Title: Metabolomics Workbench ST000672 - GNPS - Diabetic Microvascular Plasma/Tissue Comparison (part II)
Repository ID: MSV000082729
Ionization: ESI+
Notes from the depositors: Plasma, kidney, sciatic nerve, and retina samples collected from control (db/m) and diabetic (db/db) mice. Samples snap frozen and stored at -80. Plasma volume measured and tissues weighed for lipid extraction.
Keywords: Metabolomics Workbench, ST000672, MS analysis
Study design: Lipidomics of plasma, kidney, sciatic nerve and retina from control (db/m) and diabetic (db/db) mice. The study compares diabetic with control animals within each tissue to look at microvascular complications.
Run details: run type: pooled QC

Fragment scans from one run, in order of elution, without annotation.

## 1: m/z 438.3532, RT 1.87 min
99.050 3
133.088 3
155.011 7
198.051 3
239.149 7
266.285 100
284.295 54
319.195 14
320.216 3
364.259 9
378.247 4
385.302 11
395.251 8
403.303 3
403.324 3
420.290 45
421.337 5
421.352 11

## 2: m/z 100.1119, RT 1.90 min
53.040 3
55.058 100
83.088 78
100.114 87

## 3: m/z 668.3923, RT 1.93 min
104.107 2
184.063 1
184.075 2
316.340 2
445.195 1
485.319 28
492.270 2
567.401 2
606.258 2
608.319 13
608.348 19
609.317 47
633.394 2
650.309 2
650.372 2
668.385 100

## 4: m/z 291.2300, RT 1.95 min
57.075 26
118.043 4
123.077 7
133.067 7
161.059 19
179.106 27
235.169 16
249.090 4
291.227 100

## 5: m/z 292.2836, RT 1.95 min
57.073 4
71.086 2
85.103 5
89.062 5
107.072 12
134.067 4
161.057 4
169.196 3
179.105 4
180.115 7
250.184 3
275.131 3
275.258 100
292.284 27

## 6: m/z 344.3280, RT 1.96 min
59.064 25
88.114 3
98.986 14
133.088 4
151.146 3
153.069 5
174.990 14
215.023 11
251.004 16
251.045 3
309.253 4
309.291 3
327.008 32
327.079 100
327.203 6
327.217 9
327.322 8
344.329 37

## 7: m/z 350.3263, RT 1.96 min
57.074 4
71.090 3
85.102 4
88.113 2
89.059 12
133.085 5
151.096 46
183.209 2
309.265 5
332.241 8
332.943 4
333.299 100
350.323 57

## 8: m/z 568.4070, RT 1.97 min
104.107 2
184.074 11
492.345 6
510.355 100

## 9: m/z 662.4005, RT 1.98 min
146.979 1
184.073 8
397.287 1
419.275 5
479.336 11
499.195 1
521.379 1
543.268 5
602.301 2
602.336 6
603.287 1
603.322 12
644.360 1
644.441 1
662.399 100

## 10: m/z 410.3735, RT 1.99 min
59.063 33
84.085 2
88.114 2
100.113 3
132.134 2
135.039 3
149.020 2
150.033 2
167.028 1
184.074 1
239.154 2
309.135 1
352.315 1
369.213 3
393.295 3
393.339 2
410.374 100

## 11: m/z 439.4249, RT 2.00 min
88.113 30
239.147 4
250.168 4
266.282 25
267.287 100
284.295 14
285.302 41
319.196 8
352.320 7
365.262 16
376.315 6
386.317 8
396.260 10
404.321 3
421.289 61
422.357 5
437.895 3
439.425 43

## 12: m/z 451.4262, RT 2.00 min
83.088 6
100.114 36
111.047 2
184.070 4
185.088 4
335.296 33
352.323 98
433.351 4
451.423 100

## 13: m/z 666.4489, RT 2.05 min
184.074 39
481.353 10
481.388 5
483.359 5
525.395 3
532.321 2
606.242 3
606.270 5
606.338 9
606.375 2
608.392 100
648.421 3
649.382 4
664.273 3

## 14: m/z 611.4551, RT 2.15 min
184.072 4
295.194 100
313.206 3
355.218 6
524.366 3
551.431 100
611.460 14

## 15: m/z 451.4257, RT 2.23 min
59.062 14
83.092 8
100.112 27
173.077 13
184.081 13
295.193 30
310.177 7
335.286 18
352.323 86
368.180 6
391.174 6
391.223 13
407.229 8
409.228 10
433.346 20
434.188 16
434.266 14
451.423 100

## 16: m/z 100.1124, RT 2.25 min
53.043 5
55.058 100
67.059 2
83.087 80
100.114 88

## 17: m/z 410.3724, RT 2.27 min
59.062 23
88.109 5
88.114 4
100.117 9
114.136 2
132.137 1
133.085 1
149.023 15
150.023 6
150.034 9
151.027 19
323.214 4
374.306 6
393.280 9
393.303 15
410.374 100

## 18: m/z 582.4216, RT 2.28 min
184.074 14
506.363 5
524.370 100
582.422 14

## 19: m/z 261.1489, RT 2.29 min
54.986 6
71.952 3
98.976 100
99.978 43
140.003 23
141.000 7
141.041 23
158.997 17
159.034 35
160.034 7
160.039 15
200.023 6
201.020 14
201.043 17
201.063 14
201.102 20
220.049 12

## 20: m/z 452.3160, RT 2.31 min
89.065 4
133.083 2
239.149 12
280.297 24
298.312 11
310.160 2
353.331 2
365.222 3
378.274 3
392.150 4
392.178 4
409.274 3
434.294 3
434.306 2
434.315 4
434.325 3
435.362 4
452.313 100

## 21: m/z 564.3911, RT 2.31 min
104.107 4
201.110 3
275.107 2
351.035 2
364.258 3
423.346 5
504.233 2
504.259 3
504.308 10
504.326 2
505.247 17
505.275 4
529.347 2
546.345 4
547.131 2
547.165 4
547.361 6
564.388 100

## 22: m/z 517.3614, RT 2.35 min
59.063 18
458.290 6
517.358 100

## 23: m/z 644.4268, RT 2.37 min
133.087 15
184.072 100
203.013 5
313.270 4
459.275 20
459.288 10
461.323 46
503.328 4
503.378 42
541.223 29
546.350 16
562.335 13
584.300 4
585.296 10
585.317 46
585.352 5
601.298 10
626.381 5

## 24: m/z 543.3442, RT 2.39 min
104.108 10
162.947 2
240.099 1
296.046 2
316.950 1
341.304 4
447.200 1
447.235 2
447.274 1
459.217 4
483.200 1
503.241 2
506.290 2
506.364 16
507.375 1
513.805 10
541.613 2
543.344 100

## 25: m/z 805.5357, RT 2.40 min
104.106 3
184.078 3
413.259 4
414.268 9
415.272 4
504.297 1
506.354 4
507.344 3
524.372 1
525.379 2
543.353 2
543.849 2
543.858 2
701.458 1
746.392 1
746.437 2
787.484 3
805.530 100

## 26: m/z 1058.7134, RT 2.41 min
104.108 1
184.068 1
506.354 2
524.368 6
538.381 1
546.353 3
547.348 1
997.536 1
997.564 2
1047.727 5
1058.715 100

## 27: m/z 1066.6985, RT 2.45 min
487.283 2
524.371 7
525.371 1
546.348 8
547.351 2
563.329 1
805.035 3
982.593 2
1006.539 2
1008.620 1
1030.660 1
1035.643 3
1043.653 1
1048.557 2
1048.629 1
1048.666 1
1063.292 1
1066.701 100

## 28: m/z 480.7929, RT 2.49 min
88.114 100
89.118 70
100.116 15
445.368 25
475.016 8

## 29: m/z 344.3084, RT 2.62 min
58.068 2
88.117 1
98.985 8
133.088 1
152.060 3
153.067 2
174.992 8
215.028 2
233.034 2
251.000 8
251.018 2
251.041 2
268.300 14
327.008 20
327.080 53
327.196 3
344.309 100

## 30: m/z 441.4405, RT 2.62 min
59.064 4
88.113 68
184.071 4
184.082 4
321.208 14
321.216 18
381.247 15
383.306 15
406.372 9
441.439 100
